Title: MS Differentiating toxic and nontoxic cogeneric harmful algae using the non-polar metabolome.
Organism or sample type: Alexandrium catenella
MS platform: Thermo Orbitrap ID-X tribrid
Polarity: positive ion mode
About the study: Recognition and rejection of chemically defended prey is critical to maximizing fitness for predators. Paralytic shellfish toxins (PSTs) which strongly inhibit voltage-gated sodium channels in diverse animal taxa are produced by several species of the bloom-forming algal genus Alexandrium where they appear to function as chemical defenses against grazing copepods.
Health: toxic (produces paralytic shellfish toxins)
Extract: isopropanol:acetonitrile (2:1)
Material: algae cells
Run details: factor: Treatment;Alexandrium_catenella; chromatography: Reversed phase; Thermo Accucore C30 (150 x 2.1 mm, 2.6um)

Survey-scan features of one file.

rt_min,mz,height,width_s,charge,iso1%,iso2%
4.85,1325.900,5.8e5,3,-,-,-
4.85,791.549,4.9e5,3,1,57,-
4.85,1294.971,4.4e5,3,1,91,-
4.86,707.491,3.0e6,7,1,44,-
4.86,632.525,2.4e6,6,1,55,13
4.86,792.606,7.8e5,6,1,64,-
4.86,1299.927,6.4e5,5,1,93,34
4.86,906.682,4.6e5,4,1,67,-
4.86,607.391,4.1e5,3,1,57,-
4.87,706.496,7.5e5,4,-,-,-
4.88,173.448,6.2e5,6,-,-,-
4.88,694.496,5.2e5,5,-,-,-
4.88,1075.713,5.1e5,4,1,66,-
4.88,808.630,4.3e5,4,1,44,-
4.90,687.442,9.3e5,7,-,-,-
4.90,723.531,5.5e5,7,-,-,-
4.92,607.541,4.2e5,7,-,-,-
4.94,1162.870,8.3e5,5,1,80,37
4.94,964.666,6.4e5,15,1,69,26
4.95,984.692,7.1e5,4,1,56,25
4.96,870.682,1.9e6,5,1,58,17
4.96,1068.786,6.0e5,4,1,66,-
4.97,1054.771,8.5e5,4,1,74,26
4.97,1012.724,4.6e5,5,1,66,26
4.97,587.465,4.1e5,4,1,38,-
4.98,786.609,1.7e6,4,1,47,12
4.98,582.509,6.2e5,8,1,37,8
4.98,791.565,3.8e5,4,-,-,-
5.00,479.494,1.2e6,6,1,37,6
5.00,566.598,1.1e6,5,1,43,8
5.00,580.614,7.5e5,5,1,38,6
5.02,770.651,4.0e5,4,1,39,12
5.03,682.541,4.4e5,5,1,54,19
5.05,735.727,8.4e5,5,1,54,13
5.06,669.614,4.3e5,6,1,39,-
5.06,948.671,3.9e5,12,-,-,-
5.06,802.604,1.4e6,4,1,45,13
5.06,413.266,9.4e5,20,1,25,4
5.06,416.373,5.4e5,19,-,-,-
5.08,632.525,1.9e6,6,1,44,10
5.08,637.480,9.0e5,5,1,41,9
5.11,696.650,1.1e6,4,1,51,12
5.11,828.620,6.7e5,6,1,53,14
5.13,436.342,1.6e6,18,-,-,-
5.14,663.496,6.8e5,4,1,39,-
5.15,658.541,1.8e6,5,1,48,10
5.15,479.392,4.9e5,19,-,-,-
5.16,620.682,4.9e5,6,1,52,12
5.16,572.525,4.5e5,4,1,33,-
5.17,946.656,5.7e5,11,1,68,-
5.17,974.687,4.4e5,12,1,73,-
5.18,663.454,7.5e5,4,1,38,8
5.18,708.512,7.3e5,5,1,56,-
5.18,1016.734,4.1e5,9,1,77,20
5.20,1139.810,8.1e5,3,1,80,31
5.21,954.739,5.4e5,4,1,63,23
5.21,1162.885,3.9e5,4,1,86,30
5.21,912.692,3.8e5,4,-,-,-
5.22,926.708,8.8e5,6,1,65,-
5.22,1056.786,3.5e5,4,1,65,18
5.24,624.640,1.6e6,6,1,44,11
5.24,582.593,9.5e5,4,1,38,-
5.25,638.656,1.6e6,5,1,41,9
5.25,1519.155,1.3e6,4,1,99,54
5.25,1068.668,5.6e5,6,1,91,36
5.26,537.535,2.9e6,4,1,32,4
5.26,1010.708,1.3e6,4,1,80,30
5.26,1080.786,8.2e5,4,-,-,-
5.26,629.454,6.2e5,4,1,48,-
5.26,1094.802,5.4e5,4,1,87,38
5.26,1134.854,5.4e5,6,1,81,-
5.26,1812.355,4.5e5,3,1,123,66
5.26,986.708,4.1e5,7,-,-,-
5.26,681.468,3.5e5,7,-,-,-
5.27,591.498,2.2e6,5,1,44,9
5.27,794.591,1.6e6,6,1,49,12
5.27,636.556,1.4e6,6,1,42,-
5.27,1038.739,5.6e5,5,1,86,-
5.27,173.448,4.7e5,7,-,-,-
5.27,977.599,4.3e5,4,1,49,-
5.28,573.488,1.5e6,4,1,49,-
5.28,1056.807,9.4e5,4,1,66,24
5.28,335.258,5.7e5,5,1,24,-
5.28,173.449,5.1e5,6,-,-,-
5.28,1199.016,4.6e5,2,1,49,-
5.29,864.635,8.4e5,4,1,48,17
5.29,1081.789,6.3e5,4,1,40,-
5.29,1500.029,5.4e5,3,1,127,66
5.29,313.274,4.8e5,5,1,23,-
5.29,832.609,3.8e5,9,1,57,-
5.30,1815.212,2.2e6,3,1,108,84
5.30,799.604,1.6e6,4,1,51,15
5.30,1837.193,5.7e5,4,1,144,-
5.30,912.538,2.6e6,5,1,38,9
5.30,720.590,2.2e6,4,1,46,13
5.30,522.597,1.4e6,4,1,45,-
5.30,848.640,4.2e5,8,-,-,-
5.31,931.519,4.0e6,4,1,69,19
5.31,908.530,3.4e6,5,-,-,-
5.31,1088.833,1.7e6,4,1,63,32
5.31,1522.011,1.6e6,4,1,121,85
5.31,560.471,1.4e6,5,1,31,-
5.31,1818.067,1.0e6,4,1,143,-
5.31,515.413,7.0e5,4,1,32,-
5.31,999.643,5.0e5,6,1,54,-
5.31,894.529,4.9e5,4,-,-,-
5.31,537.395,4.6e5,5,1,56,-
5.31,1545.086,4.0e5,4,1,129,81
5.31,602.518,3.7e5,5,-,-,-
5.31,982.627,3.7e5,4,-,-,-
5.31,1229.987,3.5e5,3,1,84,-
5.32,634.541,3.7e6,4,1,40,9
5.32,1010.658,3.3e6,5,1,72,27
5.32,532.439,1.7e6,4,1,35,-
5.32,954.595,1.0e6,4,1,59,23
5.34,639.496,5.4e5,6,1,45,-
5.34,1114.849,3.8e5,8,1,89,41
5.39,952.724,5.1e5,5,1,76,21
5.39,748.594,4.5e5,7,1,55,-
5.39,994.771,3.8e5,7,-,-,-
5.39,714.521,3.6e5,4,1,49,-
5.40,623.503,1.0e6,4,1,38,8
5.40,526.519,7.3e5,4,1,35,-
5.40,908.740,5.0e5,4,1,52,-
5.40,731.484,4.0e5,6,1,59,-
5.41,856.666,3.6e6,4,1,61,17
5.41,1304.003,2.6e6,4,1,90,42
5.41,641.514,1.9e6,5,1,46,11
5.41,313.274,1.5e6,6,1,24,-
5.41,756.635,8.6e5,5,1,46,13
5.41,679.470,6.3e5,6,-,-,-
5.41,924.693,5.8e5,5,1,65,-
5.41,848.640,4.4e5,3,-,-,-
5.42,1566.040,5.9e5,4,1,129,83
5.42,924.525,2.0e6,4,-,-,-
5.42,1026.653,1.6e6,5,1,83,31
5.42,947.514,1.3e6,5,1,59,22
5.42,1588.021,5.5e5,3,1,111,57
5.43,1012.637,3.2e6,5,1,76,23
5.43,928.533,2.7e6,4,1,33,11
5.43,800.625,2.3e6,6,1,53,26
5.43,907.522,2.0e6,6,-,-,-
5.43,1850.057,5.8e5,3,1,164,-
5.43,992.698,3.8e5,13,1,73,-
5.44,779.565,3.1e6,5,1,40,13
5.44,868.535,1.5e6,4,1,62,-
5.45,939.548,5.8e5,8,1,68,-
5.46,1330.018,2.0e6,4,1,84,45
5.46,667.530,1.6e6,5,1,51,11
5.46,339.289,1.2e6,6,1,24,-
5.46,846.624,8.6e5,8,1,76,-
5.46,649.519,6.0e5,4,1,37,-
5.46,874.656,5.2e5,9,1,72,-
5.46,916.703,5.1e5,9,-,-,-
5.46,385.274,4.5e5,4,-,-,-
5.46,1592.055,4.4e5,4,1,98,66
5.46,1447.090,3.6e5,3,1,43,-
5.47,452.483,2.2e6,6,1,29,8
5.47,948.671,5.7e5,12,1,91,-
5.47,923.553,4.8e5,5,1,91,-
5.48,1356.034,1.5e6,4,1,102,47
5.48,711.567,7.8e5,5,1,43,-
5.49,589.567,7.3e5,4,1,41,14
5.49,705.486,6.9e5,6,1,56,-
5.49,946.713,4.6e5,6,1,70,-
5.50,1012.724,9.8e5,4,1,63,25
5.50,918.682,7.3e5,6,1,74,18
5.50,676.672,6.4e5,4,1,42,-
5.50,690.687,6.0e5,6,1,55,-
5.50,416.373,5.4e5,65,-,-,-
5.50,886.677,4.2e5,5,1,56,-
5.50,668.546,3.8e5,8,-,-,-
5.50,1070.823,3.8e5,6,1,84,41
5.51,810.603,2.4e6,5,1,57,19
5.51,889.511,8.2e5,5,1,80,-
5.51,1096.817,7.5e5,5,1,66,33
5.51,757.499,5.9e5,6,1,56,-
5.51,1040.755,5.2e5,5,1,73,32
5.51,956.755,4.2e5,3,1,80,22
5.51,1281.961,4.1e5,3,1,101,48
5.51,838.635,4.0e5,5,1,73,20
5.51,923.637,3.8e5,6,1,58,-
5.52,1082.802,1.1e6,4,1,72,30
5.52,815.559,4.3e5,4,1,69,28
5.53,638.514,2.0e6,4,1,51,10
5.53,615.438,1.8e6,4,1,42,11
5.53,910.677,1.2e6,6,1,57,16
5.53,437.345,4.9e5,19,-,-,-
5.54,980.755,1.7e6,5,1,65,19
5.54,994.771,1.2e6,4,1,61,18
5.54,938.708,1.0e6,5,1,63,17
5.55,478.498,3.9e5,4,1,39,-
5.55,915.632,3.8e5,5,1,69,22
5.59,864.714,4.7e5,5,1,51,15
5.62,563.465,7.5e5,4,1,40,7
5.63,836.640,3.6e5,4,1,71,-
5.64,1129.956,1.0e6,3,1,68,35
5.65,526.567,1.3e6,7,-,-,-
5.65,871.786,7.9e5,6,1,53,-
5.65,930.679,7.5e5,4,1,59,24
5.65,570.621,5.2e5,3,-,-,-
5.65,808.609,4.9e5,6,1,58,-
5.65,525.547,3.8e5,7,-,-,-
5.65,852.693,3.8e5,4,1,47,-
5.66,834.624,4.2e5,6,1,58,-
5.67,549.488,1.5e6,5,1,29,9
5.67,1151.016,8.5e5,4,1,77,34
5.67,1048.000,6.5e5,4,1,84,29
5.67,605.454,3.5e5,5,1,42,-
5.67,902.687,3.5e5,4,1,51,-
5.68,657.468,6.3e5,6,-,-,-
5.69,1134.854,1.0e6,4,1,75,25
5.69,962.011,8.1e5,5,1,55,25
5.69,1069.982,7.1e5,5,1,65,26
5.69,715.527,6.3e5,4,1,48,-
5.69,503.491,5.4e5,7,1,38,-
5.69,527.570,5.4e5,7,-,-,-
5.69,612.556,5.0e5,6,1,47,-
5.69,1070.823,4.0e5,4,1,62,-
5.69,879.600,3.9e5,4,1,61,-
5.70,710.572,3.3e6,4,1,52,15
5.70,1064.707,2.4e6,4,1,55,24
5.70,1042.792,1.3e6,4,1,77,21
5.70,1114.849,6.3e5,4,1,66,22
5.70,554.598,5.0e5,7,1,39,-
5.70,738.603,3.7e5,4,1,48,-
5.71,507.525,1.4e6,4,1,31,7
5.71,594.630,7.8e5,3,1,39,-
5.71,1139.810,5.5e5,4,1,95,32
5.71,608.645,5.4e5,3,1,45,-
5.71,720.578,5.2e5,8,1,51,-
5.71,974.539,4.9e5,3,1,66,26
5.71,1016.755,4.7e5,5,1,70,24
5.71,1018.713,4.5e5,12,1,75,30
5.71,665.533,4.4e5,4,1,36,-
5.71,1162.886,4.1e5,4,1,81,45
5.73,988.724,7.8e5,6,1,74,21
5.73,1058.802,7.7e5,4,1,82,30
5.73,1420.050,6.8e5,4,1,103,65
5.73,1072.817,4.9e5,4,1,91,32
5.74,849.517,2.7e6,4,1,69,20
5.74,660.556,1.4e6,4,1,46,9
5.74,936.622,7.5e5,5,1,77,30
5.75,788.625,1.4e6,4,1,49,15
5.75,848.640,4.3e5,6,1,54,-
5.75,950.636,4.1e5,6,1,86,23
5.76,910.523,5.0e5,4,1,32,-
5.77,982.771,6.2e5,7,1,43,20
5.77,912.693,5.8e5,4,1,42,16
5.77,938.541,4.0e6,5,-,-,-
5.77,961.530,3.6e6,5,1,64,19
5.77,766.577,1.9e6,6,1,59,15
5.77,1878.089,1.8e6,4,1,144,-
5.77,794.609,5.0e5,7,1,41,12
5.77,996.786,3.8e5,7,1,67,19
5.78,924.729,3.0e6,6,1,65,24
5.78,708.578,4.7e5,4,1,35,14
5.78,1029.518,3.9e5,6,1,100,23
5.78,1900.071,3.6e5,3,1,144,-
5.79,686.572,1.4e6,4,1,52,14
5.79,814.641,1.4e6,5,1,46,16
5.79,900.672,6.1e5,8,-,-,-
5.79,1043.670,4.8e5,5,-,-,-
5.79,820.688,4.7e5,4,1,35,-
5.79,920.698,3.7e5,10,1,70,-
5.80,1122.833,3.1e6,5,1,77,33
5.81,1066.771,2.4e6,4,1,78,29
5.81,1043.695,9.6e5,4,1,77,28
5.83,928.703,4.1e5,8,1,75,-
5.85,826.598,5.8e5,4,1,49,15
5.86,758.222,3.5e6,4,1,59,37
5.86,984.606,6.9e5,5,1,94,22
5.88,610.541,1.3e6,5,1,41,8
5.88,615.496,7.1e5,5,1,40,8
5.88,763.759,6.8e5,6,1,49,15
5.88,734.593,5.9e5,8,1,48,15
5.88,507.525,3.6e5,5,1,34,-
5.89,974.539,1.2e6,4,1,78,18
5.89,804.671,4.8e5,8,1,48,-
5.89,762.625,4.5e5,8,1,52,13
5.93,636.556,5.6e5,5,1,41,11
5.95,1056.807,3.9e5,6,1,68,25
5.98,393.298,3.8e5,21,1,22,-
5.99,958.771,1.0e6,4,1,70,21
5.99,413.266,9.2e5,22,-,-,-
5.99,972.786,6.3e5,4,1,78,29
5.99,888.693,5.3e5,4,1,60,15
6.00,916.724,4.9e5,5,1,70,22
6.04,973.566,1.2e6,5,1,77,22
6.04,891.527,7.2e5,5,1,63,18
6.04,1038.689,6.1e5,4,1,69,24
6.04,1070.823,3.7e5,4,1,66,26
6.05,1084.839,1.7e6,4,1,74,29
6.05,951.584,1.2e6,5,1,63,21
6.05,1052.705,4.0e5,5,1,72,28
6.07,965.719,5.9e5,6,1,51,-
6.07,996.786,3.7e5,6,1,61,-
6.07,994.771,3.5e5,7,1,77,-
6.08,966.739,3.6e6,6,1,66,23
6.08,943.663,2.0e6,6,1,66,19
6.09,892.666,6.4e5,17,1,63,24
6.09,982.771,6.0e5,6,1,64,24
6.12,1110.833,3.8e5,4,1,69,30
6.14,897.622,3.6e5,13,1,67,-
6.15,568.566,5.9e5,5,1,35,14
6.16,923.637,8.1e5,11,1,55,21
6.17,946.713,1.1e6,9,1,72,27
6.17,1268.949,4.7e5,4,1,94,35
6.18,666.687,2.3e6,5,1,37,9
6.18,918.682,1.9e6,12,1,67,14
6.18,891.527,1.1e6,5,1,69,17
6.18,610.625,9.3e5,6,1,42,11
6.18,852.614,6.3e5,4,1,57,33
6.18,766.577,4.0e5,5,1,46,26
6.19,966.572,3.7e6,6,-,-,-
6.19,565.567,3.7e6,5,1,38,7
6.19,652.672,1.9e6,6,1,50,9
6.19,1404.913,1.8e6,4,1,81,32
6.19,907.522,1.6e6,4,1,72,18
6.19,1040.669,3.6e5,4,1,65,22
6.20,989.561,1.8e6,6,1,67,23
6.20,1934.151,6.7e5,3,1,171,-
6.20,636.556,5.9e5,4,1,42,-
6.20,931.722,4.5e5,12,1,35,28
6.20,1046.745,4.3e5,18,1,64,-
6.20,980.755,4.0e5,7,1,91,-
6.20,1082.715,3.8e5,4,1,80,34
6.20,1415.806,3.6e5,4,1,82,45
6.21,876.671,6.5e5,11,1,63,26
6.21,1432.832,5.1e5,4,1,80,50
6.22,952.724,5.6e5,6,1,66,26
6.23,930.718,7.2e5,12,-,-,-
6.23,760.609,5.2e5,6,1,52,28
6.23,830.687,4.7e5,6,1,49,20
6.23,957.679,4.0e5,5,1,63,25
6.23,788.640,3.9e5,7,-,-,-
6.25,983.695,3.8e5,5,1,73,-
6.25,1048.818,5.0e5,4,1,55,15
6.25,978.739,4.3e5,4,1,68,-
6.25,1006.771,4.0e5,6,1,67,-
6.27,1066.722,2.6e6,5,1,66,22
6.27,936.771,4.2e5,4,1,49,20
6.27,837.517,4.0e5,5,1,67,-
6.28,554.551,5.6e5,5,1,48,-
6.28,1060.818,4.6e5,5,1,60,-
6.28,906.680,3.7e5,6,1,71,-
6.29,793.578,4.3e5,5,2,105,-
6.29,815.591,3.9e5,4,2,100,-
6.31,948.729,3.6e5,13,-,-,-
6.31,876.671,3.5e5,3,-,-,-
6.32,959.494,1.5e6,4,1,79,40
6.32,925.488,7.3e5,4,1,73,49
6.33,838.677,2.4e6,4,1,54,15
6.33,943.499,2.2e6,5,1,69,36
6.33,866.708,2.2e6,4,1,53,19
6.33,900.672,1.3e6,7,1,65,-
6.33,843.632,1.1e6,4,1,51,15
6.33,970.750,7.9e5,7,1,71,30
6.33,905.627,7.3e5,6,1,53,-
6.33,874.656,6.7e5,13,1,57,-
6.33,691.527,6.3e5,6,1,38,11
6.33,984.786,5.9e5,4,1,76,-
6.33,1110.854,4.6e5,3,1,71,29
6.33,944.734,4.4e5,12,1,94,-
6.33,985.769,3.8e5,6,-,-,-
6.34,922.771,2.6e6,4,1,61,20
6.34,686.572,1.9e6,6,1,59,12
6.34,928.703,8.9e5,7,1,74,11
6.34,940.723,6.7e5,3,1,69,-
6.34,1010.796,6.6e5,6,1,89,-
6.34,914.708,4.4e5,5,1,55,-
6.34,998.802,3.7e5,4,1,70,20
6.35,1571.053,7.2e5,4,1,107,55
6.35,774.625,4.7e5,6,1,52,-
6.35,802.656,4.7e5,5,1,42,-
6.36,900.729,5.9e5,4,1,54,23
6.36,984.765,5.6e5,7,-,-,-
6.36,844.703,4.4e5,8,1,58,-
6.36,1096.839,4.2e5,7,-,-,-
6.37,1008.786,2.6e6,4,1,72,-
6.37,1022.802,1.9e6,4,1,63,15
6.37,938.708,1.8e6,4,1,65,-
6.37,480.514,1.2e6,6,1,33,-
6.37,943.664,6.2e5,4,1,73,-
6.38,1034.802,3.2e6,4,1,75,24
6.38,964.724,2.2e6,4,1,69,8
6.38,1048.818,2.0e6,4,1,70,27
6.38,992.755,1.4e6,4,1,70,21
6.38,969.679,8.1e5,4,1,50,-
6.39,696.578,5.3e5,11,1,40,-
6.39,724.609,3.9e5,7,-,-,-
6.40,883.585,2.4e6,4,1,64,18
6.40,948.708,1.0e6,4,1,79,30
6.40,962.723,6.1e5,4,1,80,-
6.40,892.666,4.7e5,4,-,-,-
6.40,976.760,3.8e5,5,1,62,-
6.41,1054.684,3.6e6,4,1,75,28
6.41,1068.700,2.5e6,4,1,93,27
6.41,966.572,1.3e6,4,-,-,-
6.41,989.561,1.1e6,4,1,52,22
